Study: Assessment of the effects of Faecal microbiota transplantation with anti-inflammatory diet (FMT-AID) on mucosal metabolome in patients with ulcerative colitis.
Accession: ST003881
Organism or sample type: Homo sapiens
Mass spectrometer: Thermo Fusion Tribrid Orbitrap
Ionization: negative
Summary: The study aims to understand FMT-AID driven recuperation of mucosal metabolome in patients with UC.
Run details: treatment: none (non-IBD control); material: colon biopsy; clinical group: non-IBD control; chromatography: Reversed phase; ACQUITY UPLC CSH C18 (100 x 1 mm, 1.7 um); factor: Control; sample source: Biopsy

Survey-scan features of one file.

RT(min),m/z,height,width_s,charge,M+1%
10.02,245.1760,1.4e4,27,-,-
10.02,136.8915,1.3e4,14,-,-
10.05,371.2205,9.0e4,23,1,22
10.05,349.2384,3.7e4,21,-,-
10.05,480.4263,3.4e4,20,-,-
10.05,607.4735,3.4e4,18,1,51
10.05,480.3274,3.1e4,16,1,43
10.05,120.0770,1.7e4,20,-,-
10.05,363.2099,1.6e4,14,-,-
10.05,480.3416,1.6e4,18,-,-
10.05,75.8080,1.1e4,12,-,-
10.05,238.0775,1.1e4,25,-,-
10.05,120.0784,8.6e3,9,-,-
10.08,275.1654,6.8e4,7,-,-
10.08,239.1654,6.4e4,7,-,-
10.08,580.2351,5.1e4,21,1,32
10.08,264.0879,4.5e4,7,-,-
10.08,690.3964,4.5e4,12,1,38
10.08,490.1663,4.4e4,25,1,30
10.08,339.2096,4.2e4,18,-,-
10.08,303.2228,4.1e4,18,-,-
10.08,961.6280,3.9e4,14,1,48
10.08,435.2965,3.3e4,7,-,-
10.08,361.2411,3.2e4,12,-,-
10.08,616.2848,2.0e4,27,-,-
10.08,303.2209,1.7e4,21,-,-
10.08,211.1340,1.3e4,25,-,-
10.08,439.2076,1.2e4,20,-,-
10.11,271.1916,5.4e4,11,-,-
10.11,574.4228,5.2e4,39,1,37
10.11,491.2761,4.8e4,7,-,-
10.11,367.1916,4.0e4,9,-,-
10.11,480.3361,2.5e4,20,-,-
10.11,660.3691,2.1e4,25,-,-
10.11,287.1058,2.0e4,27,-,-
10.11,422.1324,1.7e4,12,-,-
10.11,291.1643,1.6e4,21,-,-
10.11,610.2676,1.4e4,16,-,-
10.11,434.1947,1.1e4,20,-,-
10.14,415.1103,7.7e4,7,-,-
10.14,247.1705,4.5e4,9,-,-
10.14,341.2069,3.6e4,121,-,-
10.14,307.1914,2.2e4,11,-,-
10.14,130.9287,1.6e4,36,-,-
10.14,239.0676,1.6e4,7,-,-
10.14,265.1567,1.6e4,133,-,-
10.17,391.2703,9.8e4,11,1,23
10.17,453.2860,9.3e4,7,-,-
10.17,448.3071,7.2e4,12,-,-
10.17,267.1967,7.1e4,7,-,-
10.17,645.3398,5.3e4,9,-,-
10.17,407.2804,5.2e4,7,-,-
10.17,666.3962,4.5e4,14,1,48
10.17,483.3323,2.5e4,7,-,-
10.17,398.1322,2.4e4,12,-,-
10.17,255.1241,1.4e4,37,-,-
10.17,100.9258,1.2e4,39,-,-
10.17,377.1641,1.0e4,9,-,-
10.17,285.1343,9.9e3,9,-,-
10.17,210.0982,9.6e3,12,-,-
10.20,389.2370,5.1e4,14,-,-
10.20,187.0070,4.5e4,78,-,-
10.20,402.3590,4.1e4,9,-,-
10.20,325.2384,3.8e4,20,-,-
10.20,257.2124,3.3e4,16,-,-
10.20,642.3958,3.0e4,14,1,57
10.20,415.2701,2.3e4,11,-,-
10.20,377.2102,2.2e4,9,-,-
10.20,347.1995,1.5e4,9,-,-
10.20,255.1968,1.4e4,36,-,-
10.20,138.0559,1.3e4,61,-,-
10.20,301.2389,1.0e4,16,-,-
10.20,221.0820,1.0e4,30,-,-
10.23,315.1966,6.7e4,7,-,-
10.23,221.1548,5.0e4,7,-,-
10.23,409.1910,2.3e4,16,-,-
10.23,283.1375,2.2e4,130,-,-
10.23,342.2474,2.1e4,34,-,-
10.23,311.1794,1.7e4,45,-,-
10.23,359.2228,1.7e4,27,-,-
10.23,165.0192,1.4e4,30,-,-
10.23,130.9469,1.3e4,29,-,-
10.23,115.9230,1.2e4,12,-,-
10.23,441.2506,1.2e4,12,-,-
10.26,231.9318,8.9e4,192,-,-
10.26,466.1665,6.1e4,16,1,23
10.26,337.2386,5.6e4,23,-,-
10.26,173.5395,4.1e4,18,-,-
10.26,427.1638,3.7e4,16,-,-
10.26,534.3567,3.1e4,46,-,-
10.26,424.1561,2.1e4,14,-,-
10.26,364.1251,2.0e4,36,-,-
10.26,408.1611,1.8e4,20,-,-
10.26,251.1290,1.7e4,7,-,-
10.26,260.9165,1.4e4,55,-,-
10.26,414.3225,1.3e4,7,-,-
10.26,243.1603,1.3e4,11,-,-
10.26,129.9757,1.3e4,14,-,-
10.26,467.3144,1.2e4,32,-,-
10.26,273.1346,1.1e4,16,-,-
10.26,356.9793,1.1e4,11,-,-
10.26,68.9956,9.5e3,29,-,-
10.29,443.1959,9.6e4,5,-,-
10.29,473.1522,7.1e4,5,-,-
10.29,477.2498,6.2e4,9,-,-
10.29,380.2209,3.9e4,7,-,-
10.29,297.2074,1.6e4,29,-,-
10.29,369.2285,1.5e4,12,-,-
10.29,339.2538,1.4e4,9,-,-
10.29,183.1026,1.3e4,46,-,-
10.29,182.0458,1.1e4,23,-,-
10.29,140.0352,9.2e3,30,-,-
10.32,383.2229,5.3e4,9,-,-
10.32,580.4949,2.2e4,29,-,-
10.32,497.3488,1.7e4,9,-,-
10.35,597.3050,7.1e4,76,-,-
10.35,165.0407,3.1e4,7,-,-
10.35,323.1688,2.7e4,43,-,-
10.35,407.1875,2.1e4,74,-,-
10.35,294.1833,1.9e4,121,-,-
10.35,310.9313,1.9e4,46,-,-
10.35,333.1356,1.8e4,41,-,-
10.35,273.2074,1.5e4,23,-,-
10.35,66.0419,1.5e4,7,-,-
10.35,232.9319,1.2e4,87,-,-
10.35,235.9262,1.1e4,20,-,-
10.38,483.2729,7.9e4,128,-,-
10.38,571.2891,7.0e4,74,-,-
10.38,509.2886,6.7e4,117,1,30
10.38,476.3148,4.6e4,16,-,-
10.38,393.1719,4.2e4,41,-,-
10.38,441.1624,3.4e4,7,-,-
10.38,327.1639,3.2e4,149,-,-
10.38,662.3652,2.4e4,11,-,-
10.38,365.1404,2.2e4,48,-,-
10.38,517.2146,1.8e4,12,-,-
10.38,295.1375,1.7e4,146,-,-
10.38,621.3062,1.7e4,34,-,-
10.38,259.1917,1.6e4,32,-,-
10.38,751.5495,1.3e4,23,-,-
10.38,182.0751,1.1e4,14,-,-
10.38,452.2869,1.1e4,48,-,-
10.38,311.2304,1.0e4,11,-,-
10.38,178.9490,9.4e3,30,-,-
10.38,453.2321,9.4e3,39,-,-
10.40,619.2892,8.3e4,46,1,35
10.40,194.9243,3.5e4,36,-,-
10.40,389.2698,3.5e4,7,-,-
10.40,584.5274,3.0e4,36,1,36
10.40,339.2148,2.5e4,9,-,-
10.40,595.2892,2.5e4,41,-,-
10.40,338.1326,2.4e4,11,-,-
10.40,574.3130,2.2e4,14,-,-
10.40,379.1800,2.2e4,12,-,-
10.40,325.1727,2.0e4,37,-,-
10.40,499.2046,1.8e4,25,-,-
10.40,546.2825,1.8e4,46,-,-
10.40,450.2709,1.7e4,34,-,-
10.40,305.1891,1.6e4,7,-,-
10.40,198.9316,1.4e4,52,-,-
10.40,325.2498,1.1e4,80,-,-
10.40,297.1432,8.2e3,12,-,-
10.43,363.2154,7.7e4,7,-,-
10.43,376.1556,6.8e4,7,-,-
10.43,496.2681,3.2e4,75,-,-
10.43,331.2047,2.9e4,9,-,-
10.43,207.1027,2.6e4,11,-,-
10.43,341.2335,2.3e4,11,-,-
10.43,544.3773,1.9e4,27,-,-
10.43,827.5647,1.8e4,32,-,-
10.43,536.2997,1.8e4,11,-,-
10.43,778.5615,1.3e4,21,-,-
10.43,518.3618,1.2e4,14,-,-
10.43,803.5647,9.7e3,23,-,-
10.46,389.2547,2.2e4,11,-,-
10.46,301.2175,2.1e4,7,-,-
10.46,157.0117,2.0e4,37,-,-
10.46,666.0601,1.5e4,119,-,-
10.46,885.5510,1.2e4,46,-,-
10.46,341.2698,1.2e4,20,-,-
10.46,289.1481,1.1e4,73,-,-
10.46,416.2289,1.0e4,11,-,-
10.49,229.1810,7.0e4,9,-,-
10.49,387.2154,4.9e4,9,-,-
10.49,286.1849,4.3e4,11,-,-
10.49,378.2419,2.6e4,12,-,-
10.49,213.1133,1.2e4,68,-,-
10.49,434.2759,1.1e4,11,-,-
10.49,747.5184,9.7e3,18,-,-
10.49,445.2724,8.8e3,21,-,-
10.52,309.1533,2.8e4,119,-,-
10.52,102.9333,1.6e4,32,-,-
10.52,84.9905,1.2e4,109,-,-
10.52,339.1903,8.5e3,14,-,-
10.55,243.1967,7.2e4,9,-,-
10.55,299.1490,6.4e4,128,-,-
10.55,743.4135,4.0e4,7,-,-
10.55,503.1628,3.9e4,7,-,-
10.55,481.3535,3.7e4,21,-,-
10.55,283.2281,2.5e4,12,-,-
10.55,337.1844,2.3e4,123,-,-
10.55,806.5829,1.8e4,46,-,-
10.55,369.3011,1.3e4,23,-,-
10.55,266.1477,1.2e4,105,-,-
10.55,379.2688,9.5e3,48,-,-
10.55,138.0195,8.9e3,12,-,-
10.55,771.5194,8.3e3,16,-,-
10.58,776.5447,4.6e4,37,1,51
10.58,407.2570,4.5e4,21,1,19
10.58,826.5614,4.1e4,34,-,-
10.58,415.2256,3.9e4,112,-,-
10.58,766.5400,3.6e4,62,1,50
10.58,409.2724,3.6e4,16,-,-
10.58,420.2603,3.1e4,105,-,-
10.58,854.5928,3.1e4,36,1,45
10.58,516.1823,2.2e4,9,-,-
10.58,328.1623,2.0e4,75,-,-
10.58,477.1794,2.0e4,9,-,-
10.58,315.1966,1.9e4,9,-,-
10.58,566.3469,1.7e4,27,-,-
10.58,471.2424,1.4e4,69,-,-
10.58,738.5086,1.4e4,34,-,-
10.58,430.1771,1.2e4,9,-,-
10.58,226.9661,1.1e4,23,-,-
10.58,762.5087,1.0e4,18,-,-
10.61,722.5137,9.3e4,43,1,46
10.61,353.2006,4.2e4,130,-,-
10.61,788.5456,3.7e4,112,1,50
10.61,377.2730,3.5e4,62,-,-
10.61,511.3040,3.2e4,43,-,-
10.61,355.1951,2.7e4,125,-,-
10.61,598.3082,2.3e4,43,-,-
10.61,831.5962,2.1e4,34,-,-
10.61,429.1739,1.9e4,12,-,-
10.61,586.3157,1.7e4,11,-,-
10.61,531.2730,1.6e4,110,-,-
10.61,187.9418,1.5e4,112,-,-
10.61,251.0926,1.4e4,121,-,-
10.61,129.9362,1.3e4,21,-,-
10.61,325.1195,1.3e4,48,-,-
10.61,550.3149,1.2e4,27,-,-
10.61,302.6335,1.2e4,30,-,-
10.61,311.1078,1.2e4,48,-,-
10.61,838.5975,9.8e3,20,-,-
10.61,726.5458,9.2e3,14,-,-
10.64,459.2730,8.4e4,7,-,-
10.64,360.1606,5.6e4,7,-,-
10.64,285.2437,4.9e4,11,-,-
10.64,401.2464,4.9e4,101,-,-
10.64,301.1662,4.4e4,7,-,-
10.64,348.1705,3.8e4,7,-,-
10.64,409.2362,2.2e4,123,-,-
10.64,484.2763,2.1e4,123,-,-
10.64,173.9261,2.0e4,25,-,-
10.64,376.2342,1.4e4,105,-,-
10.64,405.2411,9.5e3,71,-,-
10.67,418.2447,6.2e4,107,-,-
10.67,403.2620,5.3e4,107,1,28
10.67,327.1915,5.1e4,119,-,-
10.67,536.3723,2.2e4,21,-,-
10.67,355.3218,1.6e4,11,-,-
10.67,329.2698,1.5e4,11,-,-
10.67,336.1098,1.5e4,9,-,-
10.67,698.5136,1.4e4,69,-,-
10.67,744.5557,1.3e4,46,-,-
10.67,128.9594,9.5e3,30,-,-
10.70,552.3674,5.4e4,11,1,29
10.70,606.3028,2.9e4,7,-,-
10.70,325.1958,1.8e4,25,-,-
10.70,221.0820,1.1e4,53,-,-
10.73,372.3121,3.7e4,12,-,-
10.73,365.2326,2.5e4,12,-,-
10.73,518.2501,2.0e4,11,-,-
10.73,578.3468,1.1e4,21,-,-
10.73,185.1183,1.0e4,68,-,-
10.76,173.5393,5.7e4,18,-,-
10.76,500.3001,2.0e4,7,-,-
10.76,600.2039,1.9e4,9,-,-
10.76,483.2096,1.3e4,11,-,-
10.76,416.2292,1.0e4,64,-,-
10.79,599.5008,8.8e4,28,1,37
10.79,568.2659,7.4e4,11,1,33
10.79,317.2123,4.5e4,9,-,-
10.79,564.2402,3.5e4,14,1,34
10.79,638.3316,2.0e4,14,-,-
10.79,403.1638,1.2e4,11,-,-
10.79,309.1016,1.1e4,12,-,-
10.79,539.4321,1.1e4,9,-,-
10.79,582.3783,1.1e4,9,-,-
10.82,408.2522,5.0e4,9,-,-
10.82,464.2952,4.7e4,9,1,27
10.82,442.1667,4.1e4,14,-,-
10.82,464.3340,3.1e4,18,-,-
10.82,249.1532,2.3e4,64,-,-
10.82,325.1740,2.0e4,61,-,-
10.82,311.1581,1.9e4,82,-,-
10.82,405.1741,1.7e4,11,-,-
10.82,130.9285,1.6e4,36,-,-
10.82,261.0242,1.5e4,87,-,-
10.82,116.0783,1.3e4,12,-,-
10.82,130.9411,1.3e4,30,-,-
10.82,339.1879,1.2e4,48,-,-
10.85,323.2594,7.4e4,7,-,-
10.85,342.1992,2.0e4,116,-,-
10.85,612.3309,1.8e4,12,-,-
10.85,391.2703,1.4e4,16,-,-
10.85,929.6379,1.4e4,7,-,-
10.85,136.8915,1.3e4,53,-,-
10.85,391.2980,1.2e4,73,-,-
10.85,300.1524,1.2e4,109,-,-
10.85,285.1263,1.1e4,66,-,-
10.85,130.9607,1.0e4,16,-,-
10.88,347.2593,5.6e4,11,1,25
10.88,333.2205,5.1e4,11,-,-
10.88,464.3373,4.7e4,12,-,-
10.88,299.2230,4.0e4,18,-,-
10.88,301.2386,3.5e4,16,-,-
10.88,458.2681,3.4e4,9,-,-
10.88,747.3995,2.8e4,7,-,-
10.88,437.3038,2.5e4,16,-,-
10.88,464.2020,2.5e4,16,-,-
10.88,554.3020,2.3e4,7,-,-
10.88,464.3430,1.7e4,11,-,-
10.88,115.9226,1.1e4,18,-,-
10.88,297.1627,9.9e3,14,-,-
10.91,632.3183,4.1e4,11,-,-
10.91,367.2465,2.4e4,9,-,-
10.91,335.2177,1.8e4,7,-,-
10.91,133.0141,1.2e4,50,-,-
10.94,494.3253,3.6e4,12,-,-
10.94,445.3326,2.7e4,20,-,-
10.94,130.9286,1.7e4,28,-,-
10.94,528.2736,1.3e4,7,-,-
10.97,295.2281,8.1e4,11,1,21
10.97,477.3432,7.0e4,12,1,31
10.97,544.2662,5.7e4,11,-,-
10.97,173.5379,5.2e4,11,-,-
10.97,383.1896,5.0e4,16,1,18
10.97,727.4186,2.6e4,9,-,-
10.97,319.1915,2.5e4,25,-,-
10.97,325.1958,2.0e4,62,-,-
10.97,311.1791,1.9e4,30,-,-
10.97,166.9985,1.5e4,116,-,-
10.97,463.3434,1.2e4,27,-,-
10.97,461.3274,1.2e4,21,-,-
10.97,421.2723,1.2e4,91,-,-
10.97,402.2495,1.2e4,87,-,-
10.97,68.9955,9.7e3,25,-,-
10.97,297.1629,9.4e3,57,-,-
10.97,232.5612,8.9e3,27,-,-
11.00,552.3309,9.2e4,9,1,31
11.00,341.1959,8.1e4,114,-,-
11.00,554.3830,7.1e4,11,1,29
11.00,802.4009,2.2e4,7,-,-
11.00,347.2438,2.1e4,7,-,-
11.00,365.2700,1.8e4,9,-,-
11.00,467.3149,1.6e4,16,-,-
11.00,291.1641,1.6e4,87,-,-
11.00,852.5769,1.3e4,14,-,-
11.00,463.2917,1.2e4,12,-,-
11.00,532.3772,9.4e3,16,-,-
11.00,182.0751,7.9e3,20,-,-
11.03,299.0311,4.6e4,66,-,-
11.03,353.2158,3.9e4,107,1,34
11.03,381.2470,2.8e4,80,-,-
11.03,786.6621,2.6e4,9,1,45
11.03,828.5771,2.2e4,25,1,53
11.03,570.2822,2.0e4,7,-,-
11.03,339.2539,1.9e4,9,-,-
11.03,337.2058,1.7e4,117,-,-
11.03,537.4162,1.6e4,27,-,-
11.03,546.3932,1.3e4,34,-,-
11.03,855.5960,1.2e4,9,-,-
11.03,424.2556,9.2e3,50,-,-
11.03,138.0195,7.6e3,12,-,-
11.06,434.2679,9.0e4,9,1,26
11.06,449.2676,7.2e4,121,-,-
11.06,470.1976,2.6e4,16,-,-
11.06,329.2699,2.0e4,23,-,-
11.06,760.3897,1.6e4,7,-,-
11.06,749.5731,9.9e3,12,-,-
11.06,601.3267,8.5e3,9,-,-
11.06,173.9261,8.2e3,14,-,-
11.06,621.3062,8.0e3,12,-,-
11.06,481.2564,8.0e3,34,-,-
11.09,626.2770,5.2e4,7,1,31
11.09,257.2124,4.6e4,12,-,-
11.09,433.2365,8.4e3,25,-,-
11.09,453.2317,8.3e3,14,-,-
11.12,530.3021,9.9e4,12,1,26
11.12,590.3465,7.8e4,9,1,35
11.12,612.2615,2.4e4,7,-,-
11.12,557.3210,1.8e4,12,-,-
11.12,135.0823,1.5e4,7,-,-
11.15,947.6120,6.1e4,7,-,-
11.15,452.2973,5.0e4,9,-,-
11.15,452.3026,1.9e4,7,-,-
11.18,520.2658,9.8e4,11,1,25
11.18,271.2280,9.0e4,11,-,-
11.18,653.4061,4.1e4,9,1,51
